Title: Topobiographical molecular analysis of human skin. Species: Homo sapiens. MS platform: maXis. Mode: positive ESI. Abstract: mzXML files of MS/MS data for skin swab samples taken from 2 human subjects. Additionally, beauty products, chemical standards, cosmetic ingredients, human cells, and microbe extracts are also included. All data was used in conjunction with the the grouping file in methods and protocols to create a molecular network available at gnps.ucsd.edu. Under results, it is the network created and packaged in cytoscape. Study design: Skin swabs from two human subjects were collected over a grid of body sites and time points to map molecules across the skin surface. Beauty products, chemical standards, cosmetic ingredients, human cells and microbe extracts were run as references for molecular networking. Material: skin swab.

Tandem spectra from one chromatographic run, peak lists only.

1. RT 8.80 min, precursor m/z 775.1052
115.112[32] 116.084[21] 117.091[48] 173.154[75] 174.155[16] 175.132[16] 231.193[34] 233.175[30] 269.720[24] 289.237[27] 291.217[18] 298.739[22] 327.761[16] 328.268[16] 772.078[82] 772.581[100] 773.086[69] 773.580[45]

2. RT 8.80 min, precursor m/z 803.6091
112.088[10] 121.062[9] 141.113[100] 142.118[25] 158.963[13] 223.095[8] 232.896[8] 365.136[12] 385.808[9] 439.211[12] 495.268[20] 497.273[13] 534.256[8] 573.450[9] 607.393[8] 663.452[11] 733.501[9] 734.513[12]

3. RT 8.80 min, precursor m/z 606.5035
115.112[40] 117.090[17] 173.154[29] 174.159[11] 214.152[14] 231.195[17] 233.173[18] 243.172[11] 269.720[12] 270.223[9] 298.738[17] 301.221[10] 597.956[100] 598.458[73] 598.955[29] 599.465[21] 600.435[36] 600.938[24]

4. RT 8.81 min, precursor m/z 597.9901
115.113[65] 173.153[99] 174.155[42] 214.149[36] 231.196[100] 233.176[79] 234.177[38] 251.183[48] 269.719[84] 270.220[40] 291.216[49] 298.742[53] 301.217[37] 327.763[59] 328.251[37] 347.284[39] 356.780[42] 595.450[42]

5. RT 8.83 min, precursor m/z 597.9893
115.112[43] 117.091[28] 173.152[100] 175.135[23] 214.154[24] 231.196[35] 233.176[28] 243.176[20] 269.718[51] 270.222[23] 272.198[32] 289.238[23] 298.742[40] 327.761[36] 328.263[17] 356.784[26] 385.803[19] 405.321[26]

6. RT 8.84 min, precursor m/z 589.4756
115.111[37] 117.091[51] 173.154[100] 174.158[17] 175.133[39] 231.196[46] 233.173[48] 289.236[14] 291.214[41] 292.216[11] 349.259[24] 407.304[18] 465.344[13] 582.091[11] 582.422[11] 586.768[18] 587.108[11] 587.763[17]

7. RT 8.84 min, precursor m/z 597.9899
115.112[32] 117.092[15] 173.153[100] 174.158[10] 175.133[10] 214.155[15] 231.195[27] 233.175[32] 241.200[13] 243.177[15] 269.718[45] 270.221[23] 272.197[15] 289.236[12] 298.740[36] 327.761[20] 356.782[10] 405.319[13]

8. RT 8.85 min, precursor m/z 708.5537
251.048[15] 307.107[10] 327.079[29] 328.082[12] 365.135[13] 366.145[9] 383.140[60] 384.145[16] 385.148[6] 439.204[100] 440.208[30] 441.221[8] 495.264[36] 496.269[13] 607.389[9] 663.453[83] 664.455[52] 665.457[14]

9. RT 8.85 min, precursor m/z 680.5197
251.045[7] 327.079[20] 328.080[10] 337.106[6] 365.139[9] 383.141[40] 384.146[7] 385.145[6] 439.202[37] 440.207[11] 495.264[16] 496.271[10] 497.270[6] 607.393[6] 611.427[4] 663.454[100] 664.457[34] 665.459[10]

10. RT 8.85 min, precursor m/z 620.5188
115.112[18] 173.155[30] 231.200[17] 263.088[14] 365.133[14] 597.951[15] 608.926[24] 611.972[54] 612.469[25] 612.970[19] 613.481[20] 616.329[15] 616.939[45] 617.437[83] 617.938[100] 618.433[27] 618.493[16] 618.923[15]

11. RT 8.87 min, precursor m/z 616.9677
115.110[44] 117.090[63] 173.154[83] 231.196[42] 503.298[26] 597.958[31] 598.451[33] 608.429[78] 608.920[50] 609.424[50] 609.922[26] 611.969[100] 612.929[29] 613.430[96] 613.933[58] 614.945[35] 615.422[30] 615.465[27]

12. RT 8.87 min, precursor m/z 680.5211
251.046[10] 307.114[8] 327.077[23] 328.080[11] 337.104[11] 338.112[8] 365.135[21] 383.139[53] 384.147[13] 439.204[61] 440.207[14] 495.265[22] 496.262[7] 607.394[19] 611.416[16] 663.452[100] 664.456[60] 665.456[15]

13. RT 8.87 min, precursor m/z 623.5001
115.111[11] 117.093[7] 174.158[6] 197.080[6] 597.961[12] 598.458[7] 611.969[13] 612.461[10] 612.967[7] 619.910[23] 620.411[20] 620.484[89] 620.912[8] 620.986[100] 621.429[8] 621.489[46] 621.909[7] 621.990[38]

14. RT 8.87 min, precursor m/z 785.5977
115.111[4] 117.089[3] 173.153[7] 365.136[2] 369.260[2] 781.091[3] 781.598[16] 782.097[8] 782.601[6] 783.072[100] 783.575[91] 784.076[50]

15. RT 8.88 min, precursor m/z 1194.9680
115.110[91] 173.153[65] 175.136[100] 231.206[83] 232.192[87] 247.918[100] 289.223[100] 325.221[100] 405.340[100] 837.434[83] 915.100[83] 941.510[91] 997.434[87] 1192.286[83]

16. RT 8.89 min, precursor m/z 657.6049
107.972[8] 111.117[10] 115.110[9] 163.075[10] 181.148[9] 339.288[100] 340.292[51] 603.472[9] 603.535[43] 604.541[44] 605.542[14] 611.425[20] 611.926[23] 612.923[8] 621.548[41] 639.551[12] 640.552[10] 655.648[10]

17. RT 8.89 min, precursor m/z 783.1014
115.112[6] 117.091[4] 173.154[15] 175.132[2] 231.195[4] 233.174[3] 365.134[2] 772.575[2] 780.595[100] 781.096[84] 781.597[35]

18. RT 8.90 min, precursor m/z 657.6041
121.102[9] 175.131[7] 233.175[7] 241.224[6] 272.198[7] 339.289[100] 340.290[24] 357.299[10] 573.453[7] 575.337[7] 603.534[58] 604.534[23] 611.425[10] 611.929[14] 612.422[16] 621.547[13] 622.549[12] 628.395[7]

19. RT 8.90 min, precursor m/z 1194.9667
115.112[100] 136.083[60] 158.966[46] 173.154[46] 465.342[60] 610.410[57] 611.424[49] 612.438[69] 869.863[54] 973.884[60] 1177.861[46] 1191.346[37]

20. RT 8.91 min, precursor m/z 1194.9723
115.109[83] 174.161[74] 302.880[54] 604.501[69] 611.425[100] 611.939[89] 682.761[66] 827.229[54] 932.758[60] 985.864[60]

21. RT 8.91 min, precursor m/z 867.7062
115.113[39] 117.092[59] 173.153[35] 174.152[32] 214.154[37] 231.195[43] 233.178[50] 243.176[37] 269.717[77] 272.194[42] 298.742[100] 327.760[46] 330.237[32] 414.825[34] 456.353[33] 783.575[55] 859.192[35] 859.643[58]

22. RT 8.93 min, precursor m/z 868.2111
115.112[79] 117.091[60] 173.153[100] 174.157[26] 175.135[58] 176.132[24] 177.144[18] 231.194[47] 233.173[36] 263.211[18] 291.210[26] 611.446[17] 670.823[18] 734.550[20] 783.574[24] 786.047[23] 795.556[19] 859.657[23]

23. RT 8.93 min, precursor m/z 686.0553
109.101[53] 117.091[56] 157.121[72] 173.155[51] 191.026[51] 457.313[70] 481.315[56] 483.376[53] 526.527[58] 611.430[98] 611.923[84] 612.423[72] 659.053[58] 665.496[58] 679.466[53] 682.975[100] 684.469[79] 684.541[53]

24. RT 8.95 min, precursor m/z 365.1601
158.965[79] 163.075[100] 169.109[96] 200.888[79] 221.893[79] 230.967[87] 233.002[79] 244.114[87] 363.221[79]

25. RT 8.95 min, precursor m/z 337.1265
296.228[100] 335.144[59]

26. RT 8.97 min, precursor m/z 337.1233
107.966[83] 111.078[72] 123.045[79] 136.877[76] 151.099[66] 319.275[69] 335.127[62] 335.188[100] 335.220[45]

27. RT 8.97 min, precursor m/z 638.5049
115.076[9] 115.111[12] 133.085[7] 173.157[16] 175.131[9] 269.714[7] 270.224[9] 327.769[10] 357.289[6] 626.983[22] 627.478[21] 628.987[8] 629.444[9] 629.955[9] 635.492[72] 635.989[100] 636.493[46] 636.989[17]

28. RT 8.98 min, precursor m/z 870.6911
115.110[11] 116.113[7] 117.089[10] 173.152[27] 203.166[6] 231.195[8] 233.176[7] 234.178[6] 485.342[7] 562.401[7] 853.590[6] 867.652[85] 868.157[100] 868.499[7] 868.564[6] 868.657[50] 869.100[6] 869.157[33]

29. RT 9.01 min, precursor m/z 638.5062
115.111[6] 117.091[5] 173.153[15] 175.133[4] 231.195[6] 233.175[5] 269.717[6] 298.740[4] 327.759[6] 626.975[15] 627.477[10] 627.977[6] 629.456[9] 629.956[3] 635.489[100] 635.992[89] 636.493[37] 636.994[12]

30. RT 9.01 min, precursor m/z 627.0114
115.111[39] 116.111[22] 117.090[43] 173.153[100] 174.156[20] 231.197[45] 232.196[26] 233.175[30] 269.719[31] 289.239[19] 298.742[20] 301.211[21] 327.763[47] 385.808[20] 452.856[23] 619.126[20] 624.785[21] 625.128[21]

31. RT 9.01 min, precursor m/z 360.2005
105.034[48] 106.039[10] 107.964[6] 163.074[100] 164.078[19] 218.904[7]

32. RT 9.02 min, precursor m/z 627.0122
115.112[50] 117.091[35] 173.154[100] 174.158[18] 175.132[35] 214.157[20] 231.197[35] 233.176[45] 269.718[28] 270.215[25] 272.197[16] 289.242[17] 298.739[35] 299.243[28] 327.764[26] 348.280[18] 624.543[15] 624.795[16]

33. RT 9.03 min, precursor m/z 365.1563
107.964[35] 141.110[37] 158.963[39] 163.077[41] 243.097[100] 244.105[31]

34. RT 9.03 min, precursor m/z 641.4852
115.111[4] 173.153[4] 214.156[3] 231.196[4] 243.175[5] 272.198[3] 272.700[2] 629.453[6] 629.957[10] 630.459[5] 637.969[92] 638.470[100] 638.972[52] 639.471[20] 639.976[6]

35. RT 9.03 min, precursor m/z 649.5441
115.112[31] 117.091[34] 133.103[25] 173.155[50] 289.240[30] 337.104[79] 338.112[29] 365.138[28] 463.363[27] 515.888[21] 521.335[20] 599.944[20] 630.446[21] 637.428[34] 645.950[56] 646.453[100] 646.960[63] 647.965[26]

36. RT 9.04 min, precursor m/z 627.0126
115.112[27] 117.090[17] 173.154[100] 175.131[12] 231.195[36] 233.174[19] 243.176[12] 269.719[32] 272.199[13] 289.237[12] 298.741[39] 299.242[13] 301.216[10] 327.760[26] 330.235[13] 347.280[12] 356.782[10] 385.801[10]

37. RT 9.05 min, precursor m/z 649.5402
115.112[8] 173.154[21] 203.086[8] 207.104[8] 251.155[8] 309.902[8] 337.105[33] 626.970[11] 629.418[8] 637.921[11] 638.434[9] 640.989[24] 641.493[18] 641.988[8] 645.953[53] 646.454[100] 646.954[59] 647.465[14]

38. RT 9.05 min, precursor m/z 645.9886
173.154[30] 207.138[18] 212.098[22] 281.187[19] 371.781[23] 579.378[22] 626.965[19] 634.997[20] 637.439[84] 637.944[33] 640.980[41] 641.487[34] 641.955[67] 642.121[19] 642.451[100] 642.500[47] 643.438[33] 643.487[38]

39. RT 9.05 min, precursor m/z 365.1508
127.114[76] 141.115[88] 158.966[68] 164.074[76] 220.061[100] 226.954[76] 244.102[84] 296.862[96] 329.213[76]

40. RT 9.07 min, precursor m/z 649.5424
115.112[24] 141.110[13] 173.152[59] 251.161[17] 337.106[36] 365.146[13] 626.967[13] 637.940[25] 638.433[14] 638.938[14] 640.988[33] 641.995[16] 644.309[18] 645.952[100] 646.453[99] 646.958[93] 647.456[32] 647.952[30]

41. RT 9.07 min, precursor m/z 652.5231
115.113[7] 117.091[4] 173.156[11] 231.196[5] 337.104[9] 338.104[4] 626.979[5] 640.996[8] 641.491[5] 648.441[5] 648.932[11] 649.433[8] 649.504[100] 649.932[7] 650.008[64] 650.440[4] 650.509[43] 651.011[21]

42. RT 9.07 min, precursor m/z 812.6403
115.070[5] 115.111[11] 117.093[5] 137.110[5] 157.124[8] 173.155[23] 231.194[8] 525.856[5] 545.300[5] 640.436[6] 640.954[14] 795.590[7] 809.474[6] 809.614[60] 810.116[100] 810.616[35] 810.894[7] 811.130[27]

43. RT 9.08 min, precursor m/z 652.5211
115.112[7] 117.090[3] 173.153[12] 289.232[5] 337.102[10] 626.975[4] 640.994[10] 641.486[6] 641.990[6] 648.935[16] 649.430[19] 649.505[100] 649.933[11] 650.008[87] 650.436[6] 650.508[54] 650.952[3] 651.012[17]

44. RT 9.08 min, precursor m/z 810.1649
115.109[76] 117.091[55] 173.153[100] 231.195[33] 232.201[42] 233.177[36] 269.732[32] 289.236[39] 298.735[30] 356.782[29] 368.290[32] 407.298[39] 635.588[28] 640.438[52] 640.944[32] 641.462[49] 737.503[28] 808.596[37]

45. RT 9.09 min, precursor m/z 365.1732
106.076[87] 226.960[73] 243.099[67] 283.117[83] 363.172[100]

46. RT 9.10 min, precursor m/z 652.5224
115.111[3] 117.091[3] 173.152[5] 231.193[5] 337.105[5] 626.974[6] 627.477[6] 640.993[8] 641.496[5] 648.428[5] 648.935[9] 649.438[10] 649.506[73] 649.938[8] 650.006[100] 650.458[4] 650.508[42] 651.008[13]

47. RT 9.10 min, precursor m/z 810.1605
115.074[31] 115.112[35] 134.112[18] 173.154[100] 174.154[24] 175.131[27] 231.200[24] 233.172[33] 247.196[18] 291.217[29] 371.251[23] 485.349[25] 640.957[34] 776.563[21] 801.080[29] 802.097[18] 807.128[24] 808.606[18]

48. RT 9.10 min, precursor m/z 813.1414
115.112[11] 117.090[8] 158.126[6] 173.154[27] 174.157[12] 175.134[6] 233.175[10] 640.445[13] 640.943[13] 795.543[6] 801.106[5] 803.184[5] 804.983[6] 809.615[69] 810.114[100] 810.617[78] 811.119[30] 811.611[11]

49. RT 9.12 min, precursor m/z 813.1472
115.112[7] 117.091[9] 173.154[20] 174.156[6] 175.133[7] 231.197[8] 233.174[7] 640.443[11] 640.943[8] 641.448[7] 725.419[5] 801.615[9] 804.062[5] 809.616[91] 810.117[100] 810.618[82] 811.118[34] 811.613[19]

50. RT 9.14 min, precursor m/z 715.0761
175.129[39] 188.138[33] 255.155[32] 261.726[35] 523.293[32] 637.969[54] 640.446[69] 640.950[100] 641.950[32] 642.978[35] 706.024[32] 710.567[32] 711.704[40] 712.009[32] 712.433[39] 712.519[53] 712.676[50] 712.907[57]

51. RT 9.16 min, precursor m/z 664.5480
116.115[38] 173.151[54] 199.167[57] 231.194[46] 255.236[60] 269.712[42] 270.224[60] 289.240[40] 311.293[52] 339.098[38] 410.274[42] 652.018[43] 656.006[100] 656.492[88] 658.464[46] 659.465[45] 662.442[40] 662.835[40]

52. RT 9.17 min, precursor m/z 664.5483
115.111[37] 117.093[42] 173.154[74] 186.125[26] 199.168[46] 231.192[41] 233.183[27] 283.268[39] 311.290[26] 337.094[28] 365.134[26] 440.319[26] 655.997[100] 656.503[48] 656.999[53] 658.464[32] 658.974[56] 662.871[31]

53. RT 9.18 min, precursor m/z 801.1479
103.077[61] 115.112[57] 157.119[35] 173.154[100] 174.158[37] 175.134[37] 231.196[61] 233.174[43] 289.234[81] 298.736[50] 301.711[30] 347.280[58] 349.265[31] 356.780[55] 369.248[40] 415.340[27] 598.922[28] 798.657[35]

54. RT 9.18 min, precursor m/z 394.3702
106.064[34] 107.966[27] 134.097[100] 135.101[12] 138.981[12] 149.024[14] 160.118[15] 167.080[13] 195.124[16] 221.831[15] 236.144[12] 238.159[14] 312.132[14] 322.255[13] 323.250[8] 333.062[12] 347.311[14]

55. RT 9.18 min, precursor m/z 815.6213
115.112[4] 117.092[3] 173.153[5] 174.156[5] 214.154[3] 231.193[2] 255.154[2] 369.258[3] 429.288[2] 430.283[3] 485.351[3] 811.619[5] 812.093[64] 812.593[100] 813.096[61] 813.594[21] 813.687[3] 814.102[6]

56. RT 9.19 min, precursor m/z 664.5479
115.076[24] 115.111[100] 117.090[78] 173.152[93] 174.155[27] 233.175[30] 298.747[22] 301.729[28] 327.763[25] 505.327[29] 619.452[28] 655.991[98] 656.502[84] 657.000[78] 657.495[31] 658.474[25] 658.970[32] 662.559[23]

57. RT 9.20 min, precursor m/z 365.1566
105.034[77] 141.120[100] 151.118[100] 158.960[65] 192.937[77] 227.181[73] 243.092[73] 337.116[73]

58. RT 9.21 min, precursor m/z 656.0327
115.112[32] 117.091[37] 173.151[100] 174.157[32] 175.133[56] 231.195[48] 269.723[38] 289.241[45] 291.218[44] 298.737[63] 327.756[52] 328.259[34] 328.773[41] 347.280[34] 356.786[40] 385.806[57] 386.301[33] 653.494[42]

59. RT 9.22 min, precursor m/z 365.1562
151.094[86] 157.121[91] 189.110[91] 293.930[100]

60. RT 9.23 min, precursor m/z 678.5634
115.110[16] 117.091[18] 173.152[14] 264.272[12] 337.105[56] 365.133[100] 366.138[43] 407.227[12] 509.850[13] 607.393[16] 657.379[12] 658.517[12] 664.459[12] 674.972[31] 675.406[13] 675.473[58] 675.974[54] 676.473[31]

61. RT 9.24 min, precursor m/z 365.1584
151.097[100] 192.954[55] 243.097[98] 249.919[53] 336.883[53]

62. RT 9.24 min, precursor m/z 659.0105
115.112[25] 117.091[15] 159.138[12] 173.153[68] 174.155[14] 175.134[13] 231.193[21] 243.174[12] 269.719[20] 270.224[13] 272.197[19] 289.235[24] 298.742[20] 327.761[18] 655.997[74] 656.498[100] 657.000[33] 657.501[23]

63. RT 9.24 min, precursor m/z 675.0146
115.112[49] 157.120[35] 173.153[39] 295.274[23] 337.104[40] 338.106[30] 339.720[27] 365.137[100] 640.442[37] 669.922[24] 670.008[24] 670.974[41] 671.129[28] 671.477[62] 671.965[28] 672.031[33] 672.493[48] 673.505[31]

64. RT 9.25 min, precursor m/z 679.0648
115.075[15] 115.111[34] 173.154[27] 218.198[13] 255.236[25] 337.106[56] 365.136[100] 366.138[22] 551.331[19] 666.965[18] 670.016[20] 670.536[23] 671.016[22] 675.478[73] 675.974[86] 676.480[29] 677.038[13] 677.454[91]

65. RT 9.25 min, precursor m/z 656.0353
115.112[53] 117.089[34] 173.153[100] 175.134[29] 231.194[46] 232.201[15] 233.175[27] 241.199[16] 243.178[19] 269.720[41] 270.221[25] 289.237[19] 298.741[44] 299.240[21] 327.760[24] 328.261[18] 356.781[34] 405.316[17]

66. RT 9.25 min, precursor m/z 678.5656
117.088[12] 173.155[18] 174.158[17] 255.233[11] 256.232[11] 337.105[27] 365.136[99] 366.145[32] 666.464[11] 670.013[15] 670.515[11] 674.977[76] 675.479[100] 675.972[68] 676.102[9] 676.475[37] 676.586[13] 676.939[17]

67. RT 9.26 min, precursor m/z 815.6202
115.111[10] 173.153[5] 214.157[3] 231.197[3] 804.074[2] 811.118[3] 811.618[6] 812.093[72] 812.594[100] 812.993[2] 813.096[80] 813.596[34] 814.101[6]

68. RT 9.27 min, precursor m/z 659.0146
115.111[28] 117.091[28] 173.154[84] 175.134[12] 214.156[11] 231.196[42] 233.174[21] 269.719[30] 272.198[17] 298.740[28] 299.242[14] 301.217[12] 327.760[16] 328.262[12] 655.998[100] 656.500[89] 657.000[45] 657.500[19]

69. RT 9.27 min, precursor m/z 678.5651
115.110[18] 117.092[13] 173.153[20] 175.136[9] 231.192[16] 255.232[19] 283.271[10] 337.102[25] 365.137[58] 366.140[13] 655.983[9] 666.447[10] 670.007[11] 674.978[93] 675.477[100] 675.975[60] 676.478[35] 676.976[24]

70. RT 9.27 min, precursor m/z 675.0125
115.109[26] 117.088[18] 173.154[26] 175.135[24] 231.194[27] 233.175[24] 255.230[50] 309.208[25] 365.137[45] 655.989[19] 666.456[28] 666.959[30] 670.005[40] 670.975[99] 671.474[100] 671.978[35] 672.481[28] 672.528[53]

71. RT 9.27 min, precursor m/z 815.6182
115.110[4] 173.154[8] 174.155[3] 185.135[2] 231.194[2] 233.173[2] 243.175[2] 429.282[3] 811.617[4] 812.092[66] 812.596[100] 813.097[65] 813.599[24] 814.096[7]

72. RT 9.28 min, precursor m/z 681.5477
115.111[6] 173.155[5] 255.232[5] 337.104[8] 365.137[18] 655.993[5] 656.509[4] 670.011[5] 670.516[4] 671.017[5] 677.461[3] 677.954[17] 678.457[16] 678.526[100] 678.958[7] 679.029[100] 679.529[40] 680.029[20]

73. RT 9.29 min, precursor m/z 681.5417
115.111[9] 173.153[13] 174.158[7] 255.231[11] 337.104[10] 365.138[15] 656.008[9] 657.009[5] 670.010[6] 677.440[7] 677.955[18] 678.451[24] 678.527[100] 678.954[10] 679.027[97] 679.449[6] 679.528[45] 680.027[17]

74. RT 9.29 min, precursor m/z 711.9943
116.074[12] 216.127[10] 233.126[10] 269.101[9] 275.060[9] 365.135[15] 367.139[12] 385.410[9] 499.347[12] 551.395[9] 669.465[100] 669.963[19] 670.466[26] 670.967[22] 678.472[10] 686.447[12] 687.454[15] 709.019[10]
